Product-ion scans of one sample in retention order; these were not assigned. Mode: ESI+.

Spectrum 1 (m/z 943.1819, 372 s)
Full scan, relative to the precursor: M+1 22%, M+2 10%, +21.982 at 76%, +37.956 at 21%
strong (>30%): 728.127 943.176
medium (5-30%): 513.068 712.126
weak (<5%): 667.048 927.222

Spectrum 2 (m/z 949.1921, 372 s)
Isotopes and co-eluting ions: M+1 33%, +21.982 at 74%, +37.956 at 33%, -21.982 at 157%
strong (>30%): 734.135 949.189
medium (5-30%): 728.097 888.127 943.180
weak (<5%): 513.061 550.949

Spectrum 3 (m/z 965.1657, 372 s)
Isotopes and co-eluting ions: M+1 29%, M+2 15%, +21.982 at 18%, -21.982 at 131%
strong (>30%): 965.159
medium (5-30%): 750.100
weak (<5%): 513.058 566.933 627.983 667.048 667.709 689.041 728.131 734.128 857.607 904.114 949.180 949.522 962.196

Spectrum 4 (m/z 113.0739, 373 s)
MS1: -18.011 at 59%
strong (>30%): 41.039 41.921 42.037 43.057 44.003 45.990 47.044 48.077 52.918 54.044 56.905 59.001 64.896 65.047 68.056 70.076 79.034 105.913

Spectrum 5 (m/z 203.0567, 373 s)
strong (>30%): 84.083
medium (5-30%): 42.061 56.052 57.069 59.036 61.016 70.070 74.065 98.061 100.019 111.071 116.023 125.021 130.079 140.115 175.916 186.987 190.189

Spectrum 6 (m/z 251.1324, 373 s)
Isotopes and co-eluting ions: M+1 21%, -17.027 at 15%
strong (>30%): 84.047 130.055
medium (5-30%): 69.035 87.044 98.065 102.058 104.071 114.065 122.084 124.081 128.073 140.077 142.051 152.076 170.091 188.105 216.101 223.983

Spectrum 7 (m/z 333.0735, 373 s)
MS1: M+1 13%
strong (>30%): 168.001 186.012
medium (5-30%): 140.005
weak (<5%): 121.994 124.011 140.988 204.024 251.046 297.045 315.057

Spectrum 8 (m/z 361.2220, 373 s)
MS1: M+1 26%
strong (>30%): 74.059 84.082 129.104 130.092 147.117 214.010 248.171
medium (5-30%): 60.047 72.083 101.110 114.057 140.005 168.003 183.990 186.018 187.118 227.118 361.224

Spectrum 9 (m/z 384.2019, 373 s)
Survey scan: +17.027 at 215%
strong (>30%): 70.066 155.086 269.132 270.131
medium (5-30%): 59.051 87.056 110.075 116.073 127.088 156.081 171.081 195.008 196.073 198.127 209.148 212.149 213.094 230.122

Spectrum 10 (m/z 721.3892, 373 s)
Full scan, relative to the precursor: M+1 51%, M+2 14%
strong (>30%): 721.393
weak (<5%): 70.063 75.976 155.051 167.180 180.939 182.945 195.087 198.080 208.129 226.974 238.046 260.030 276.023 360.813 367.183 416.029 588.296

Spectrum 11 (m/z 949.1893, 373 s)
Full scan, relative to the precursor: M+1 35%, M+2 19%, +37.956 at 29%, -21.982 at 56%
strong (>30%): 734.136 949.185
medium (5-30%): 461.103 808.196 888.128
weak (<5%): 247.852 249.821 250.047 259.047 260.034 272.968 334.177 350.174 413.347 497.090 550.956 611.996 673.106

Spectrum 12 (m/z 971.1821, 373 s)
strong (>30%): 971.190
medium (5-30%): 734.140 824.147 949.181
weak (<5%): 64.062 77.903 104.102 105.960 163.998 223.281 370.141 376.429 384.858 452.270 452.844 495.168 497.078 949.514

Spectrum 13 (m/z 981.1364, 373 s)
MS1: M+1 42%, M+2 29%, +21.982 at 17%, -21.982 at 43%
strong (>30%): 766.108 824.147 971.150
medium (5-30%): 59.941 113.137 215.947 290.778 366.812 369.090 475.245 490.772 539.539 613.819 640.182 643.946 646.677 658.359 685.045

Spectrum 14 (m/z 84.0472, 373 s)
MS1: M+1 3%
strong (>30%): 41.041 56.052 84.048
medium (5-30%): 42.035 44.015 55.021
weak (<5%): 66.037

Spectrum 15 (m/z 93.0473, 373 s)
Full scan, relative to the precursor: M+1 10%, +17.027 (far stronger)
strong (>30%): 55.019 56.055 66.034 82.031 83.110 84.046 93.047
medium (5-30%): 40.010 41.042 44.014 44.996 54.028 56.960 60.982 62.040 63.968 70.939 72.087

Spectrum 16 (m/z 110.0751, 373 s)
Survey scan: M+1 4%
strong (>30%): 56.050 83.062
medium (5-30%): 54.036 66.034 81.046 82.053 93.047
weak (<5%): 42.035 69.048 110.076

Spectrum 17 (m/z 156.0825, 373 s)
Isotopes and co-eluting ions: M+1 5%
strong (>30%): 83.063 93.047 110.075
medium (5-30%): 56.050 81.046 82.054 95.063
weak (<5%): 66.035 68.051

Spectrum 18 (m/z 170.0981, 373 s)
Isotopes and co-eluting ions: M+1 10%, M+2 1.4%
strong (>30%): 83.062 93.047 96.069 110.076 124.091
medium (5-30%): 56.050 68.051 81.045 82.055 95.064 97.078 107.064 109.077
weak (<5%): 67.043

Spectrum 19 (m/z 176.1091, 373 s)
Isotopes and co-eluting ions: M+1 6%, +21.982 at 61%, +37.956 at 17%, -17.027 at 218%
strong (>30%): 70.067
medium (5-30%): 113.073

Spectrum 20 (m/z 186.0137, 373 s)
strong (>30%): 70.068
medium (5-30%): 56.968 67.980 96.015 113.073 114.059 121.994 140.007
weak (<5%): 83.979 86.065 97.082 150.043

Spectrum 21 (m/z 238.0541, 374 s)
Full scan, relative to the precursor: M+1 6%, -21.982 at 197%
strong (>30%): 195.006
medium (5-30%): 64.050 86.049 87.043 101.059 115.038 120.970 125.076 126.058 128.056 131.822 142.957 152.036 172.147 176.089 177.008 205.218 228.123

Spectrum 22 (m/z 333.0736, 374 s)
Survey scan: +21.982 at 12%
strong (>30%): 186.012
medium (5-30%): 140.003 168.001
weak (<5%): 121.995 204.026

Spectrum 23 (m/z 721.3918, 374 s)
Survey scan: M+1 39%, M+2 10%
strong (>30%): 721.390
weak (<5%): 124.012 140.008 168.008 186.014 204.034 315.069

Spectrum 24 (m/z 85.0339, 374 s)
strong (>30%): 42.035
medium (5-30%): 40.029 41.042 44.012 44.967 49.947 56.049 57.057 71.045 75.892 79.082 80.003 80.113

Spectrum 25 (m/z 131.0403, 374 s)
strong (>30%): 57.054 84.047 85.048
medium (5-30%): 41.041 42.043 56.051 71.017
weak (<5%): 40.027 43.021 70.071 72.082

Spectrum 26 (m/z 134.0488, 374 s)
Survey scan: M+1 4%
strong (>30%): 42.043 43.020 45.051 56.050 57.036 64.930 74.022 75.031 81.012 85.050 88.028 95.049
medium (5-30%): 44.934 46.030 50.012 50.917 54.955 55.056

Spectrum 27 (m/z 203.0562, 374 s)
strong (>30%): 84.083
medium (5-30%): 44.051 55.013 60.084 70.061 73.035 82.999 86.060 98.062 100.025 112.079 114.057 115.982 121.140 127.952 130.085 132.067 140.111

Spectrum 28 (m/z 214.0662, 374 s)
strong (>30%): 56.050 63.884 70.074 71.071 83.059 84.080 93.045 95.063 97.026 107.061 110.072 111.074 123.078 141.899 152.855 153.076 153.978 181.838

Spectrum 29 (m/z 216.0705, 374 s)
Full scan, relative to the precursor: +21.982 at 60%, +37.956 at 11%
strong (>30%): 44.051
medium (5-30%): 98.986
weak (<5%): 40.961

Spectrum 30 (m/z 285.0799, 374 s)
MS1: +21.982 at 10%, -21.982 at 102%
strong (>30%): 44.052 64.092 70.068 84.046 85.939 87.099 98.987 110.073 111.078 121.104 121.995 136.087 140.015 147.078 153.065 156.030 170.051 186.016

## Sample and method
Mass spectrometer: ABI Sciex 6600 TripleTOF
Run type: pooled QC
This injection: sample source: MCF-7 cell; material: Breast cancer cells; treatment: quality control; chromatography: Reversed phase; ACQUITY UPLC BEH Amide (100 x 2.1mm,1.7um)
Dataset: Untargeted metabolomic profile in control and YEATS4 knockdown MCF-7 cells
